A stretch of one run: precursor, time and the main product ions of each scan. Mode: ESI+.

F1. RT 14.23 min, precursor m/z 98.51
[78.00, 5]|[86.00, 5]|[87.00, 55]|[96.01, 68]|[96.51, 9]|[98.51, 100]

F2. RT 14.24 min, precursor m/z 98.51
[78.00, 8]|[87.00, 83]|[89.51, 22]|[95.51, 5]|[96.01, 48]|[96.51, 8]|[97.01, 5]|[98.51, 100]

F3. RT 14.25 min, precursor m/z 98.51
[78.00, 7]|[78.50, 6]|[79.84, 4]|[86.01, 11]|[87.00, 85]|[87.51, 13]|[89.46, 6]|[96.01, 59]|[96.53, 9]|[98.51, 100]

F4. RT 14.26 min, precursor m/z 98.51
[77.00, 5]|[82.99, 3]|[87.00, 71]|[87.50, 5]|[88.00, 5]|[88.95, 4]|[89.51, 5]|[89.94, 3]|[90.95, 13]|[96.01, 42]|[96.51, 3]|[98.51, 100]

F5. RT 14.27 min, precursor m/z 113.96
[84.92, 2]|[87.04, 2]|[90.95, 42]|[91.00, 3]|[93.51, 3]|[94.50, 3]|[99.01, 3]|[100.01, 4]|[100.94, 8]|[101.51, 6]|[102.51, 10]|[102.61, 3]|[103.01, 3]|[103.51, 7]|[107.95, 2]|[108.01, 3]|[108.95, 5]|[112.01, 3]|[113.96, 100]|[114.09, 2]

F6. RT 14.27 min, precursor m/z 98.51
[86.01, 6]|[87.00, 22]|[87.08, 5]|[87.50, 19]|[88.51, 6]|[88.95, 2]|[89.50, 4]|[95.01, 5]|[96.01, 41]|[96.50, 3]|[97.01, 13]|[98.51, 100]

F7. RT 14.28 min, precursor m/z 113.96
[90.95, 28]|[91.09, 2]|[91.94, 3]|[100.94, 2]|[102.51, 7]|[103.51, 4]|[107.95, 2]|[107.98, 2]|[108.95, 2]|[110.51, 3]|[111.04, 2]|[111.51, 2]|[113.96, 100]|[114.09, 5]

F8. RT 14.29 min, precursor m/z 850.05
[128.95, 8]|[185.95, 6]|[212.91, 8]|[234.95, 8]|[246.91, 6]|[254.96, 8]|[265.07, 6]|[299.94, 8]|[339.93, 8]|[358.94, 11]|[431.94, 7]|[434.67, 7]|[434.71, 7]|[600.62, 7]|[631.81, 7]|[642.03, 6]|[705.55, 7]|[723.14, 7]|[755.63, 8]|[808.00, 100]|[820.17, 9]|[850.05, 14]

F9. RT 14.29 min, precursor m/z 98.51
[78.00, 4]|[86.01, 4]|[87.00, 84]|[88.00, 5]|[89.51, 10]|[96.01, 43]|[96.68, 3]|[97.01, 3]|[98.51, 100]

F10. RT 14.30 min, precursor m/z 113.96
[89.94, 6]|[90.95, 30]|[91.00, 6]|[102.51, 8]|[108.96, 9]|[113.96, 100]|[114.03, 5]|[114.11, 5]

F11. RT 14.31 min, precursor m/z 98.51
[78.00, 8]|[86.00, 5]|[86.51, 4]|[87.00, 26]|[88.00, 3]|[89.50, 5]|[90.95, 4]|[96.01, 43]|[96.47, 4]|[96.51, 14]|[96.56, 2]|[96.74, 2]|[98.46, 5]|[98.51, 100]

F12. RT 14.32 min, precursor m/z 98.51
[78.00, 4]|[86.01, 4]|[87.00, 69]|[89.51, 6]|[89.93, 4]|[90.95, 4]|[96.01, 31]|[96.13, 4]|[96.51, 6]|[98.51, 100]

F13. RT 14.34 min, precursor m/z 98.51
[86.01, 6]|[87.00, 68]|[87.51, 10]|[89.51, 10]|[96.01, 96]|[98.51, 100]

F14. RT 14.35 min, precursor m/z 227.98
[128.95, 45]|[141.94, 15]|[142.97, 9]|[145.91, 11]|[145.93, 17]|[146.96, 12]|[153.13, 10]|[159.97, 25]|[163.94, 25]|[163.97, 16]|[177.98, 10]|[181.95, 23]|[181.97, 20]|[182.95, 12]|[182.98, 13]|[186.96, 100]|[186.98, 9]|[187.96, 9]|[188.92, 10]|[204.97, 64]|[211.99, 11]|[217.42, 9]

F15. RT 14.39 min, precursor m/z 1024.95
[175.99, 8]|[184.96, 9]|[363.80, 8]|[438.87, 14]|[479.98, 8]|[518.88, 8]|[523.95, 8]|[545.96, 8]|[565.97, 14]|[677.97, 9]|[678.99, 11]|[776.71, 8]|[789.99, 8]|[834.94, 9]|[889.94, 16]|[891.94, 8]|[941.94, 9]|[1001.94, 100]|[1002.95, 43]|[1003.96, 34]|[1004.94, 10]|[1024.96, 49]

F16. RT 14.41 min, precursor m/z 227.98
[74.95, 18]|[110.03, 11]|[123.94, 15]|[123.96, 11]|[128.95, 31]|[144.92, 10]|[145.94, 12]|[146.96, 30]|[148.98, 17]|[149.06, 11]|[159.97, 20]|[163.94, 69]|[163.96, 24]|[164.47, 12]|[181.95, 58]|[182.99, 12]|[186.84, 13]|[186.96, 100]|[186.99, 10]|[187.97, 10]|[200.43, 11]|[204.97, 45]

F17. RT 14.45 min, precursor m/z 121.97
[82.06, 5]|[90.95, 6]|[97.00, 5]|[110.51, 12]|[113.96, 7]|[115.94, 3]|[115.96, 3]|[119.03, 4]|[121.97, 100]|[122.02, 4]|[122.05, 4]|[122.10, 9]

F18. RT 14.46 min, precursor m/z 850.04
[133.97, 7]|[155.98, 7]|[175.98, 13]|[227.92, 7]|[240.98, 10]|[245.94, 17]|[247.93, 16]|[297.93, 7]|[332.94, 10]|[369.95, 7]|[376.95, 7]|[451.97, 7]|[549.09, 8]|[563.97, 7]|[643.73, 8]|[667.13, 8]|[675.64, 7]|[675.98, 14]|[693.18, 8]|[720.61, 8]|[808.00, 100]|[809.00, 20]

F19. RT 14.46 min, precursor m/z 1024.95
[241.92, 8]|[294.88, 9]|[311.95, 9]|[340.85, 9]|[419.88, 9]|[472.95, 12]|[533.89, 8]|[595.90, 11]|[625.35, 9]|[677.96, 17]|[678.98, 15]|[722.98, 19]|[769.98, 10]|[789.98, 13]|[899.94, 12]|[1001.88, 10]|[1001.96, 100]|[1002.94, 20]|[1003.94, 43]|[1011.92, 10]|[1024.88, 10]|[1024.96, 57]

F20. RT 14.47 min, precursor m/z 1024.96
[236.96, 8]|[247.93, 22]|[279.09, 9]|[290.84, 7]|[321.92, 8]|[449.83, 8]|[545.94, 8]|[639.97, 8]|[677.97, 9]|[681.89, 7]|[730.75, 7]|[787.90, 10]|[789.99, 10]|[872.85, 8]|[963.90, 11]|[978.21, 8]|[1001.94, 100]|[1002.04, 11]|[1002.94, 28]|[1003.95, 46]|[1004.97, 11]|[1024.97, 75]

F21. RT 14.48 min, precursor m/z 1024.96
[131.96, 10]|[229.91, 11]|[276.97, 12]|[285.91, 11]|[309.82, 13]|[341.92, 11]|[366.95, 13]|[453.92, 10]|[561.72, 10]|[570.05, 12]|[643.88, 11]|[667.94, 14]|[753.14, 10]|[789.99, 10]|[810.97, 13]|[823.26, 13]|[855.54, 11]|[881.98, 11]|[1001.94, 100]|[1002.94, 37]|[1003.92, 37]|[1024.96, 46]

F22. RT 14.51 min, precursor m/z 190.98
[105.96, 20]|[107.96, 9]|[118.93, 5]|[121.97, 100]|[123.96, 41]|[131.96, 9]|[133.96, 7]|[144.98, 51]|[145.98, 5]|[146.98, 16]|[148.95, 27]|[149.95, 68]|[150.95, 9]|[151.95, 5]|[162.97, 7]|[164.95, 5]|[166.97, 20]|[167.96, 65]|[168.96, 26]|[169.96, 32]|[176.47, 6]|[182.89, 4]

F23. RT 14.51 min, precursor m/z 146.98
[95.04, 6]|[105.95, 9]|[117.95, 7]|[118.94, 6]|[118.96, 10]|[121.97, 6]|[121.98, 7]|[122.97, 6]|[123.96, 100]|[127.51, 8]|[128.95, 17]|[136.05, 10]|[136.95, 6]|[146.98, 71]|[147.04, 7]|[147.18, 5]

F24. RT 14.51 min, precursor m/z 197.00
[98.96, 8]|[111.99, 22]|[112.24, 7]|[114.08, 10]|[132.94, 7]|[132.96, 14]|[133.95, 7]|[139.08, 12]|[139.96, 9]|[148.01, 8]|[149.96, 8]|[150.96, 20]|[155.97, 43]|[164.53, 10]|[168.98, 7]|[173.01, 14]|[173.95, 8]|[173.98, 100]|[174.97, 17]|[192.00, 14]|[192.99, 7]|[196.97, 9]

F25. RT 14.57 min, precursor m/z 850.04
[192.00, 10]|[233.92, 13]|[245.94, 20]|[256.97, 11]|[266.93, 10]|[295.92, 11]|[297.91, 10]|[299.06, 9]|[300.81, 9]|[330.98, 12]|[340.92, 9]|[391.93, 13]|[403.96, 9]|[453.95, 11]|[563.95, 14]|[634.83, 19]|[676.04, 13]|[808.00, 100]|[809.00, 26]|[849.97, 9]|[850.00, 13]|[850.06, 15]

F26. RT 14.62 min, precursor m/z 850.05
[148.97, 10]|[175.99, 10]|[188.97, 15]|[196.00, 11]|[245.93, 16]|[246.92, 9]|[247.93, 15]|[272.94, 10]|[289.96, 10]|[299.92, 14]|[304.92, 10]|[339.23, 10]|[392.86, 10]|[448.80, 12]|[548.99, 10]|[563.97, 12]|[605.17, 13]|[747.59, 17]|[808.00, 100]|[808.99, 34]|[809.92, 11]|[850.05, 29]

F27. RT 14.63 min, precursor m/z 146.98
[100.93, 9]|[100.95, 9]|[105.94, 12]|[118.94, 5]|[121.97, 30]|[123.96, 100]|[127.02, 11]|[128.95, 22]|[130.96, 12]|[133.55, 11]|[133.96, 21]|[136.95, 8]|[146.93, 8]|[146.96, 27]|[146.98, 80]

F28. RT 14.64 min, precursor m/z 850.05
[176.00, 10]|[185.94, 7]|[210.92, 7]|[245.93, 13]|[266.93, 11]|[266.96, 9]|[275.95, 14]|[286.85, 7]|[320.91, 8]|[367.83, 11]|[410.95, 9]|[523.68, 9]|[543.68, 7]|[627.13, 10]|[675.94, 7]|[675.98, 17]|[687.19, 7]|[792.29, 9]|[808.00, 100]|[809.00, 25]|[810.19, 9]|[850.06, 36]

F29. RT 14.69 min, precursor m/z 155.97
[85.07, 16]|[100.94, 12]|[106.99, 22]|[109.10, 47]|[111.98, 16]|[113.96, 66]|[114.97, 19]|[126.95, 16]|[127.04, 12]|[127.12, 31]|[129.95, 23]|[129.99, 22]|[131.98, 47]|[132.96, 19]|[132.98, 24]|[133.95, 12]|[142.97, 18]|[150.97, 100]|[154.01, 21]|[155.97, 43]|[156.10, 47]

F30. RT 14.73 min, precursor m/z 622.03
[126.00, 5]|[243.95, 5]|[245.93, 7]|[269.94, 7]|[270.95, 4]|[274.93, 5]|[280.04, 5]|[288.95, 5]|[320.99, 4]|[329.95, 6]|[329.98, 5]|[350.94, 5]|[354.95, 5]|[393.97, 5]|[436.73, 5]|[455.99, 6]|[477.99, 10]|[539.79, 6]|[540.00, 16]|[542.78, 4]|[603.04, 5]|[622.03, 100]

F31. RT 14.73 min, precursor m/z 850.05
[210.92, 9]|[232.93, 23]|[243.94, 10]|[244.93, 11]|[245.94, 17]|[268.92, 14]|[270.92, 10]|[359.95, 16]|[419.65, 10]|[493.21, 17]|[497.59, 12]|[563.98, 18]|[583.94, 10]|[589.62, 14]|[609.66, 10]|[667.99, 17]|[678.05, 11]|[808.00, 100]|[809.00, 13]|[809.95, 10]|[850.04, 32]|[850.09, 12]

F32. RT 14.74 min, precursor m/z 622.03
[154.94, 2]|[155.98, 3]|[231.90, 3]|[247.31, 2]|[248.92, 5]|[268.93, 2]|[284.84, 3]|[287.94, 4]|[291.94, 3]|[308.93, 2]|[312.93, 3]|[329.95, 3]|[331.95, 3]|[351.97, 4]|[393.96, 8]|[414.91, 2]|[420.78, 3]|[426.84, 2]|[455.98, 5]|[498.77, 2]|[540.00, 12]|[622.03, 100]

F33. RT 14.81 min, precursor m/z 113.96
[88.96, 2]|[90.95, 35]|[91.00, 4]|[91.16, 3]|[91.20, 3]|[92.95, 2]|[94.51, 5]|[100.94, 8]|[100.95, 5]|[101.94, 4]|[103.51, 5]|[108.52, 4]|[108.96, 3]|[110.51, 13]|[113.96, 100]|[114.09, 6]

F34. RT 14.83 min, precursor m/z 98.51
[77.00, 3]|[78.06, 4]|[87.00, 39]|[87.50, 3]|[88.50, 5]|[95.99, 3]|[96.01, 38]|[96.21, 2]|[96.51, 4]|[96.66, 2]|[97.01, 6]|[98.38, 4]|[98.51, 100]

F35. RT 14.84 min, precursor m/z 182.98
[113.96, 5]|[131.97, 7]|[141.96, 51]|[159.97, 100]|[160.97, 4]|[177.98, 13]

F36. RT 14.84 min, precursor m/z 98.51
[78.00, 7]|[80.95, 5]|[86.00, 10]|[87.00, 60]|[89.51, 20]|[90.60, 3]|[90.95, 5]|[96.01, 21]|[96.79, 4]|[98.51, 100]

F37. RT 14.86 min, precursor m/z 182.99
[97.97, 5]|[113.96, 10]|[141.96, 45]|[159.97, 100]|[160.97, 4]|[177.98, 12]

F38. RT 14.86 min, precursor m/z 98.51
[87.00, 60]|[89.51, 14]|[90.02, 9]|[90.95, 27]|[91.00, 5]|[96.01, 42]|[98.51, 100]|[98.63, 8]

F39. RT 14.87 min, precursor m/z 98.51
[77.99, 6]|[87.00, 43]|[87.05, 3]|[87.51, 4]|[88.00, 3]|[89.51, 3]|[90.95, 3]|[96.01, 45]|[97.01, 6]|[98.51, 100]

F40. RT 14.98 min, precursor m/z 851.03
[175.99, 10]|[182.97, 13]|[203.96, 11]|[234.98, 9]|[248.91, 10]|[256.97, 12]|[340.92, 9]|[344.21, 9]|[402.90, 12]|[411.95, 23]|[482.01, 8]|[515.97, 9]|[523.95, 12]|[655.96, 21]|[676.01, 10]|[676.99, 10]|[694.02, 12]|[695.99, 12]|[808.01, 100]|[808.95, 11]|[810.02, 16]|[851.05, 17]

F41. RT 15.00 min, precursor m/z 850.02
[151.07, 5]|[296.90, 5]|[682.52, 4]|[802.30, 4]|[808.00, 100]|[808.29, 5]|[809.00, 11]|[809.12, 5]|[811.96, 5]|[850.04, 59]

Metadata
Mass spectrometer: maXis 4G
Sample: run type: blank
Project: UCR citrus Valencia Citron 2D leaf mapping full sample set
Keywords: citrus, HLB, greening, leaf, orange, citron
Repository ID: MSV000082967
